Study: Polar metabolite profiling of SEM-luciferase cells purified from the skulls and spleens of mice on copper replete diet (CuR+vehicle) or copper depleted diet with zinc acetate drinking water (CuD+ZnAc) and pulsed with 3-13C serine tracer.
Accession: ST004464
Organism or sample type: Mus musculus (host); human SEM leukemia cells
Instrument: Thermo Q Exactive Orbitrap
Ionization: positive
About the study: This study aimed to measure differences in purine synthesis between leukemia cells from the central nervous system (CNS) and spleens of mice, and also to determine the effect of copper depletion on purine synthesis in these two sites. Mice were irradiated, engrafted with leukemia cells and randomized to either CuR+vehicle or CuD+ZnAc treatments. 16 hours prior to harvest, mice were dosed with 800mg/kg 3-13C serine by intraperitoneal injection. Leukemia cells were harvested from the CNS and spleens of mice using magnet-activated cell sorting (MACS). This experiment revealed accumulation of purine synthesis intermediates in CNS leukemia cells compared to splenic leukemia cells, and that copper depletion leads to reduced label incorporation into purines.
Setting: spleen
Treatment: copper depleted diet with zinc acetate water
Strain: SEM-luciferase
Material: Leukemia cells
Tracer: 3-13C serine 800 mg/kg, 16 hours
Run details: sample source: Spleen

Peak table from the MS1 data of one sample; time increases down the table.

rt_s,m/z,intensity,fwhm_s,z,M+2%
111,805.524,2.6e5,18,-,-
112,380.318,5.4e5,31,-,-
112,322.245,4.9e5,24,-,-
112,338.255,2.3e5,8,-,-
112,529.399,2.1e5,10,-,-
113,269.203,5.1e5,29,-,-
113,350.310,4.5e5,36,-,-
113,343.171,4.1e5,14,-,-
113,368.245,4.0e5,21,-,-
113,423.301,3.8e5,17,-,-
113,293.186,3.7e5,22,-,-
113,602.340,3.4e5,10,-,-
113,486.915,3.3e5,11,-,-
113,344.227,3.1e5,25,-,-
113,692.525,3.0e5,17,-,-
113,372.219,2.5e5,17,-,-
113,332.265,2.4e5,10,-,-
114,650.361,5.6e5,24,-,-
114,453.342,4.7e5,23,-,-
114,370.313,4.5e5,38,-,-
114,384.277,3.9e5,18,-,-
114,294.216,3.8e5,24,-,-
114,468.360,3.7e5,39,-,-
114,384.291,3.6e5,40,-,-
114,258.199,3.5e5,28,-,-
114,549.943,3.5e5,14,-,-
114,815.664,3.2e5,24,-,-
114,267.188,3.2e5,23,-,-
114,460.243,3.1e5,24,-,-
114,451.329,2.7e5,11,-,-
114,558.314,2.6e5,9,-,-
114,439.327,2.3e5,16,-,-
114,364.325,1.8e5,10,-,-
115,306.114,4.7e5,18,-,-
115,893.953,4.6e5,25,-,-
115,606.836,3.4e5,17,-,-
115,354.268,3.2e5,26,-,-
115,384.255,2.4e5,14,-,-
115,297.231,2.4e5,20,-,-
116,544.305,5.0e5,23,-,-
116,382.276,4.3e5,26,-,-
116,487.069,2.8e5,5,-,-
116,540.797,2.2e5,10,-,-
118,426.334,5.1e5,20,-,-
118,473.054,2.8e5,10,-,-
119,498.070,5.7e5,23,-,-
119,272.214,5.0e5,24,-,-
119,326.994,4.6e5,26,-,-
119,694.389,4.6e5,22,2,-
119,304.288,4.4e5,39,-,-
119,650.863,4.0e5,14,-,-
119,501.085,3.8e5,20,-,-
119,736.400,3.4e5,17,-,-
119,379.229,3.3e5,16,-,-
119,305.257,3.1e5,22,-,-
119,443.247,2.7e5,7,-,-
119,398.268,2.7e5,17,-,-
119,427.364,2.4e5,8,-,-
120,305.236,5.8e5,22,-,-
120,584.322,5.6e5,18,2,-
120,478.935,5.2e5,25,-,-
120,322.281,4.9e5,25,-,-
120,692.373,4.7e5,21,-,-
120,328.991,4.7e5,26,-,-
120,388.193,4.7e5,25,-,-
120,562.310,4.5e5,21,-,-
120,672.374,4.5e5,22,2,-
120,696.404,4.5e5,21,-,-
120,378.968,4.1e5,15,-,-
120,540.296,4.0e5,17,-,-
120,448.961,3.7e5,24,-,-
120,277.191,3.7e5,23,-,-
120,628.851,3.6e5,23,-,-
120,379.276,3.5e5,20,-,-
120,380.260,3.3e5,25,-,-
120,286.228,3.2e5,28,-,-
120,556.408,3.0e5,22,-,-
120,494.909,2.8e5,17,-,-
120,326.240,2.7e5,22,-,-
120,278.085,2.7e5,11,-,-
120,780.558,2.6e5,24,-,-
120,740.435,2.5e5,9,-,-
120,112.075,2.5e5,78,-,-
120,386.307,2.3e5,25,-,-
120,346.242,2.2e5,22,-,-
121,606.335,5.2e5,22,-,-
121,330.250,5.0e5,32,-,-
121,314.257,3.6e5,22,-,-
121,387.173,3.3e5,22,-,-
121,317.159,3.1e5,10,-,-
121,518.285,3.0e5,16,-,-
121,445.220,2.9e5,21,-,-
121,240.191,2.8e5,29,-,-
121,524.907,2.8e5,26,-,-
121,432.225,2.6e5,16,-,-
121,421.237,2.6e5,9,-,-
121,121.101,2.2e5,25,-,-
121,277.170,2.2e5,11,-,-
122,250.057,5.1e5,18,-,-
122,137.082,5.0e5,7,-,-
